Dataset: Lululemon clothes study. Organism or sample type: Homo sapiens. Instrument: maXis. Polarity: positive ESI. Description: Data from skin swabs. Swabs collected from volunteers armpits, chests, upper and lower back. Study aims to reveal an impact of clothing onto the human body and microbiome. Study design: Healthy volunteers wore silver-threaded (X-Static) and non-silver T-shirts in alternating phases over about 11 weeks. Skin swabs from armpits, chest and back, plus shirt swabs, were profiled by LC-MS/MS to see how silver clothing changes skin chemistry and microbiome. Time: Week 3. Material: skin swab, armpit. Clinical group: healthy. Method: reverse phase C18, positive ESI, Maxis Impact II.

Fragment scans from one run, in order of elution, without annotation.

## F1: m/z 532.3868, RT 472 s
76.0529 204
99.0809 728
100.0823 487
100.1261 173
115.0788 247
115.1114 173
117.0905 999
123.1173 216
135.0947 222
157.1231 999
158.1248 370
173.1218 179
175.1312 808
215.1624 351
216.1650 197
233.1724 684
234.1755 314
291.2193 314
294.2339 191
309.2170 222
351.2725 185
425.3098 228

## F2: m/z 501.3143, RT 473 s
115.1071 247
117.0984 220
160.9775 238
173.1611 220
175.1295 238
175.2033 302
191.0016 211
193.0133 358
209.0136 247
237.1097 220
247.0448 257
249.0541 275
251.0278 238
252.0607 495
266.0635 211
289.0881 211
307.0996 229
309.1025 202
405.1805 312
427.1739 275
483.2020 247
501.3181 999

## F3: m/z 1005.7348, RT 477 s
115.1119 332
116.1135 110
159.1358 93
173.1192 101
173.1524 999
174.1548 89
175.1305 119
191.1633 101
231.1944 377
232.1944 119
233.1736 89
249.2026 267
307.2491 328
347.2772 112
365.2840 145
367.2601 80
405.3164 86
423.3282 78
483.3606 78
945.7050 542
946.7118 160
948.7066 75

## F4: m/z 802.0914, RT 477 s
99.0789 102
115.0753 225
115.1104 588
117.0899 477
159.1376 168
173.1258 74
173.1523 999
174.1563 260
175.1336 388
176.1334 70
191.1626 70
231.1938 186
232.1987 110
233.1726 371
234.1794 70
249.1980 68
291.2148 253
292.2156 106
349.2539 127
407.2955 162
465.3445 110
581.4141 71

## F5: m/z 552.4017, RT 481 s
97.0632 50
99.0800 441
100.0848 66
101.0954 105
115.0743 300
117.0908 999
118.0944 76
135.0991 104
157.1212 727
158.1258 96
159.1353 92
175.1320 762
176.1347 110
215.1620 87
231.1579 48
233.1749 295
291.2144 170
292.2180 48
309.2277 58
349.2554 149
367.2667 55
407.2972 80

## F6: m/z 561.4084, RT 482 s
81.0597 77
99.0799 616
101.0929 156
115.0747 368
117.0903 855
157.1211 999
158.1218 99
173.1163 107
175.1318 992
176.1345 161
215.1622 278
216.1631 74
217.1763 67
231.1571 66
233.1743 676
291.2166 197
309.2267 86
349.2574 85
350.2645 72
408.3068 114
425.3127 79
539.8600 77

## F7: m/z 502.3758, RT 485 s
99.0802 40
101.0962 59
115.0751 48
115.1113 432
116.1164 43
117.0906 999
118.0944 46
135.1023 23
159.1368 26
173.1526 269
174.1568 42
175.1320 443
176.1350 40
233.1738 221
234.1803 28
291.2144 82
309.2265 23
349.2565 21
425.3082 21

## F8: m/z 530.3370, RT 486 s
115.1093 552
117.0918 432
163.0052 328
173.1525 999
173.1873 343
188.9923 358
191.0256 552
203.0197 403
205.0194 447
208.0244 343
209.0309 418
247.0492 343
249.0648 343
251.0373 373
263.0673 432
309.1061 537
323.1087 328
363.0930 343
405.1484 373
481.2246 671
528.8349 388
530.3364 760

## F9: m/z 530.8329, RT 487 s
75.0438 725
117.0898 999
137.9459 607
175.1311 783
189.0005 568
191.0225 882
204.9966 705
206.9916 450
207.0117 450
210.0341 470
231.0362 490
250.0607 490
289.0983 647
296.0986 490
306.0919 548
307.0917 647
311.0840 450
347.1333 450
349.6870 470
365.1678 725
423.1784 666
523.3718 470

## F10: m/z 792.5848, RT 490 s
99.0791 235
115.0742 209
115.1114 610
116.1154 129
117.0899 999
135.0955 140
157.1299 125
159.1383 327
173.1127 132
173.1527 720
175.1300 848
176.1340 121
231.1937 400
232.2021 213
233.1752 386
247.1911 195
249.2043 125
291.2137 213
292.2140 132
349.2613 176
465.3339 125
523.3834 147

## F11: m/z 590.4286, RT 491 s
99.0804 656
101.0963 112
115.0751 206
117.0909 952
118.0931 125
135.1000 84
157.1213 999
158.1240 97
159.1338 68
173.1183 109
175.1309 741
175.1726 48
176.1337 163
215.1614 179
233.1733 384
234.1737 111
235.1752 69
291.2126 264
292.2211 48
349.2556 106
407.2959 82
465.3453 64

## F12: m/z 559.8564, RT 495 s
115.1067 380
117.0913 702
173.1573 369
175.1084 309
175.1321 606
193.0189 321
207.0117 190
209.0309 297
231.0497 297
233.1696 380
248.0519 226
249.0664 297
264.0631 297
291.0894 214
365.1489 297
367.1418 250
408.2771 309
421.1612 262
423.1662 285
463.1248 202
483.2327 297
559.8628 999

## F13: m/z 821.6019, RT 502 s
101.0982 266
115.0745 292
115.1113 684
116.1114 153
117.0897 878
118.0927 165
157.1219 101
159.1366 185
173.1527 999
174.1570 266
175.1313 921
231.1951 771
233.1738 606
249.2049 156
273.1955 98
289.2401 104
291.2146 312
309.2294 113
349.2586 214
407.2947 292
523.3826 225
773.5594 110

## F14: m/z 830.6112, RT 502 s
101.0946 143
115.0741 106
115.1106 527
117.0901 517
118.0939 79
159.1360 114
173.1529 999
174.1544 131
175.1320 451
176.1365 125
217.1772 70
231.1950 152
232.1978 111
233.1740 325
234.1754 123
289.2359 79
291.2169 161
347.2720 70
349.2572 95
407.2918 135
465.3402 96
698.5015 66

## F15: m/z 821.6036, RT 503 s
101.0965 155
114.9470 137
115.0762 155
115.1124 634
116.1157 251
117.0597 150
117.0899 999
118.0897 150
173.1518 917
175.1304 315
176.1342 187
231.1920 224
232.2045 141
233.1745 511
234.1788 182
252.1841 141
290.2440 169
291.2130 388
349.2536 214
350.2593 187
465.3673 132
773.4727 137

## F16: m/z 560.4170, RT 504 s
99.0813 52
101.0966 108
115.0746 114
115.1114 518
116.1149 63
117.0907 999
118.0928 40
135.0995 48
157.1196 31
159.1385 32
173.1526 601
174.1567 58
175.1319 608
176.1345 112
231.1946 62
233.1746 415
234.1775 69
291.2157 140
309.2245 28
349.2580 69
367.2693 29
465.3374 29

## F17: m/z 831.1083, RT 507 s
101.0935 122
115.0721 150
115.1106 679
117.0895 495
118.0945 135
158.1230 102
159.1340 144
173.1520 999
174.1581 210
175.1324 497
231.1605 95
231.1920 424
232.1984 126
233.1729 469
234.1781 133
249.2115 106
251.1843 219
349.2594 259
350.2605 95
407.3004 161
523.3751 106
582.4288 102

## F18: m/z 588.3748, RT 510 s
115.0794 252
115.1136 810
117.0910 425
117.1179 330
160.9750 181
173.1512 779
175.1311 708
193.0124 291
206.9993 244
232.1104 268
232.1923 307
233.1746 456
235.1727 236
247.0211 189
249.0377 205
249.0571 236
291.2231 197
305.0906 228
364.2248 212
369.1326 260
407.3080 252
588.3728 999

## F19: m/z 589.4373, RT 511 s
99.0809 96
101.0969 88
115.0744 103
115.1114 470
116.1155 46
117.0910 999
118.0933 54
157.1188 59
159.1372 77
173.1152 56
173.1530 623
174.1581 60
175.1311 522
175.1598 41
176.1352 76
231.1914 84
233.1726 341
291.2146 142
292.2171 50
349.2565 68
367.2693 43
407.3012 59

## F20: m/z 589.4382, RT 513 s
83.0857 38
97.1009 35
99.0803 64
101.0956 137
115.0745 183
115.1116 657
116.1162 69
117.0908 999
118.0927 58
159.1348 50
173.1530 565
174.1555 131
175.1325 630
176.1343 77
231.1940 117
233.1731 394
234.1764 50
291.2154 132
309.2297 33
349.2584 112
407.2957 38
465.3390 73

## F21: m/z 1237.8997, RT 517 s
115.0751 218
115.1108 646
117.0898 227
173.1140 193
173.1526 999
174.1543 319
175.1330 277
231.1944 462
232.1950 218
233.1736 168
234.1782 344
249.1791 210
289.2354 243
291.2084 277
307.2428 210
365.2842 193
368.1500 193
521.3920 437
945.6900 201
1177.8761 957
1178.8604 730
1235.9418 462

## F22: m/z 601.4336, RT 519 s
99.0814 29
101.0961 91
115.0743 138
115.1118 811
116.1151 86
117.0908 980
118.0937 64
159.1352 55
173.1529 999
174.1561 128
175.1323 668
176.1360 84
231.1598 42
231.1937 116
233.1736 359
234.1787 94
251.1848 28
291.2155 172
292.2198 35
349.2582 69
407.2983 51
465.3447 39

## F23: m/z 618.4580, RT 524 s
101.0938 142
115.0763 157
115.1111 533
116.1128 148
117.0905 999
118.0925 120
135.0986 85
157.1183 63
159.1368 62
173.1534 674
174.1537 104
175.1320 535
176.1347 116
231.1548 84
231.1929 159
232.1830 52
233.1728 370
234.1800 70
291.2142 335
349.2596 82
407.3004 74
465.3443 74

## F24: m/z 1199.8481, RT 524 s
306.2349 159
657.6745 40
737.4965 106
742.1657 99
963.4346 93
1007.1330 139
1178.1614 53
1195.8976 132
1196.8895 79
1196.9515 159
1197.9073 93
1199.8496 999

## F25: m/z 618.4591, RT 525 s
99.0807 59
101.0966 158
115.0754 190
115.1110 532
116.0771 57
116.1130 92
117.0906 999
118.0922 133
135.0999 95
173.1526 652
174.1573 95
175.1043 69
175.1322 673
176.1328 116
231.1609 67
231.1928 104
233.1737 383
234.1746 75
291.2136 180
309.2267 75
349.2556 148
407.3020 138

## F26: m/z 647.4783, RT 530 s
101.0942 159
115.0723 181
115.1103 524
116.1122 87
117.0907 999
118.0943 85
135.0987 72
166.1297 71
173.1528 818
175.1323 713
176.1370 239
231.1573 115
231.1944 105
233.1736 609
251.1860 90
289.2342 72
291.2142 231
309.2252 83
349.2538 93
367.2616 205
427.3141 80
483.3575 96

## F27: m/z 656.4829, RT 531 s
115.0740 138
115.1114 945
116.1146 121
117.0907 999
118.0942 101
135.0995 84
159.1359 154
173.1530 731
174.1535 146
175.1323 793
176.1365 97
231.1603 77
231.1963 274
233.1745 665
251.1836 103
289.2352 79
291.2151 174
349.2560 124
367.2630 73
407.3003 116
425.3096 79
581.4285 83

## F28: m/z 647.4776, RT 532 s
99.0821 135
101.0940 135
115.0750 201
115.1106 733
117.0906 999
118.0938 234
159.1400 125
173.1193 85
173.1522 747
174.1571 159
175.1307 899
176.1339 143
231.1917 139
233.1732 268
233.2071 83
234.1780 81
291.2163 248
349.2575 185
367.2680 135
407.2984 131
409.3065 75
523.3933 131

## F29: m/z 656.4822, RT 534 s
99.0803 101
101.0971 183
115.0750 138
115.1122 624
116.1151 80
117.0908 710
118.0932 67
159.1391 71
173.1172 131
173.1538 999
174.1549 128
175.1324 738
177.1454 70
231.1937 183
232.1945 75
233.1742 421
234.1768 118
251.1833 80
291.2167 267
349.2562 110
407.3018 109
541.3843 75

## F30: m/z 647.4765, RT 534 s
101.0970 321
115.0742 314
115.1106 914
116.1179 226
117.0901 745
135.1049 124
173.1523 950
174.1571 201
175.1320 999
176.1342 282
195.1441 141
231.1507 131
231.1920 131
233.1740 642
234.1734 152
291.2127 138
309.2293 127
319.2508 127
349.2575 265
408.3055 152
465.3416 215
523.3970 205

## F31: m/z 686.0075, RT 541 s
115.0723 139
115.1118 994
116.1158 116
117.0912 978
135.1010 105
159.1374 116
173.1522 999
174.1558 200
175.1334 669
214.1642 102
231.1914 253
233.1730 414
234.1780 128
273.2036 112
289.2399 221
291.2131 165
301.2095 102
349.2567 144
350.2613 235
465.3471 95
523.3981 116
540.3881 95

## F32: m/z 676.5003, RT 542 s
115.0779 210
115.1118 536
117.0911 999
118.0913 100
119.1004 126
173.1509 697
174.1608 115
175.0084 100
175.1316 949
176.1364 195
178.1522 115
191.1559 115
231.1912 260
231.2375 107
233.1741 555
233.2740 142
234.1752 107
291.2110 218
349.3001 119
351.2568 149
367.2680 237
466.3519 115

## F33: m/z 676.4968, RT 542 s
101.0969 163
115.0781 187
115.1109 999
116.1158 156
117.0905 859
135.1080 143
157.1210 146
158.1251 133
159.1413 146
173.1154 133
173.1525 955
174.1538 245
175.1312 751
231.1941 336
233.1730 476
251.1827 119
291.2177 380
349.2610 190
350.1977 139
407.2951 217
408.3015 126
524.3795 133

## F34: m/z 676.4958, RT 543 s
101.0970 141
115.0737 132
115.1105 502
116.1122 246
116.9542 150
117.0915 660
118.0920 150
135.1017 246
173.1534 612
174.1557 242
175.1097 255
175.1308 999
175.1626 185
231.1938 211
233.1250 150
233.1725 797
234.1795 136
289.2374 154
291.2115 370
349.2569 194
465.3736 216
639.4779 145

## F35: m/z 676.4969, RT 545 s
101.0948 182
115.1123 454
116.1142 78
117.0902 999
135.1012 118
159.1359 67
173.1184 89
173.1529 676
174.1539 64
175.1327 298
176.1325 127
231.1951 114
232.1845 71
233.1714 272
234.1826 89
273.2103 64
291.2106 209
309.2282 71
349.2569 140
425.3045 62
465.3446 89
466.3580 60

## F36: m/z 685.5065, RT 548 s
99.0782 79
101.0968 86
115.0761 116
115.1117 582
117.0904 815
159.1373 100
173.1155 93
173.1534 999
174.1572 233
175.1310 730
176.1340 118
231.1948 272
233.1736 345
234.1801 84
291.2149 199
292.2237 86
349.2577 157
350.2597 84
407.3219 87
465.3456 167
581.4226 86
639.4645 79

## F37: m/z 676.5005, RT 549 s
97.0614 98
97.1011 140
99.0792 148
101.0960 207
115.0755 88
115.1112 936
115.1362 106
117.0911 999
159.1370 123
173.1207 148
173.1529 953
174.1571 234
175.1320 874
176.1355 88
231.1936 240
233.1723 436
234.1787 154
291.2136 280
349.2570 282
350.2741 111
367.2649 102
407.3003 104

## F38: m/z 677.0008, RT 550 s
99.0809 159
101.0965 139
115.0744 175
115.1119 746
116.1169 125
117.0906 755
118.0925 168
135.1003 92
159.1402 84
173.1522 999
174.1552 190
175.1324 642
176.1363 124
215.1212 74
231.1984 170
233.1739 677
273.2000 78
291.2165 360
349.2554 86
367.2702 74
425.3092 91
523.3763 73

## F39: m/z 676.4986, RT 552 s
96.9496 183
97.1026 188
100.0824 174
115.1111 386
117.0899 676
133.0848 179
157.1201 164
173.1140 159
173.1522 999
174.1554 299
175.1324 753
176.1416 159
177.1394 154
215.1680 159
231.1995 280
233.1724 676
247.1872 338
273.2089 183
291.2148 203
309.2165 208
407.2980 357
523.3808 198

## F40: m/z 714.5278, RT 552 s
81.0304 80
101.0964 181
115.0759 181
115.1118 999
117.0909 850
135.1014 147
159.1381 142
173.1529 999
174.1569 155
175.1326 632
191.1654 81
215.1606 85
231.1954 347
232.2011 72
233.1742 508
234.1786 129
291.2173 263
349.2559 226
367.2645 128
407.2979 178
465.3431 114
581.4324 75

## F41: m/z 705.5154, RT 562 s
99.0782 161
101.0954 183
115.0764 263
115.1111 999
116.1155 124
117.0919 905
156.9405 99
173.1148 129
173.1538 790
174.1549 164
175.1320 803
231.1967 440
232.2008 183
233.1741 494
234.1859 94
289.2342 158
291.2129 330
292.2209 196
349.2560 145
350.2622 107
407.2920 115
466.3527 105

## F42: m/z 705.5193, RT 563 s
97.1046 75
99.0794 147
101.0986 130
115.0760 172
115.1106 800
117.0913 870
118.0947 131
159.1370 106
173.1525 999
174.1556 220
175.1325 570
231.1949 187
233.1744 410
234.1785 158
291.1827 104
291.2134 342
309.2186 91
349.2596 176
408.3075 108
426.3131 95
465.3383 110
481.3834 100

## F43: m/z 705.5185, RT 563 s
99.0801 203
115.0782 213
115.1106 999
116.1137 114
117.0911 761
131.1051 114
159.1349 270
173.1211 121
173.1547 444
174.1597 149
175.1317 579
176.1374 235
178.1337 135
191.1270 107
231.1936 345
233.1191 128
233.1751 526
291.2143 242
349.2499 178
369.2326 146
426.3312 114
524.4119 114

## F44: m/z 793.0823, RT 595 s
99.0804 72
101.0954 169
115.0753 185
115.1114 682
116.1149 91
117.0572 63
117.0905 602
118.0943 112
159.1361 60
173.1139 55
173.1529 999
174.1549 94
175.1323 613
231.1944 300
233.1747 400
234.1777 60
251.1887 61
291.2169 145
349.2591 82
407.3015 72
408.2985 52
465.3396 65
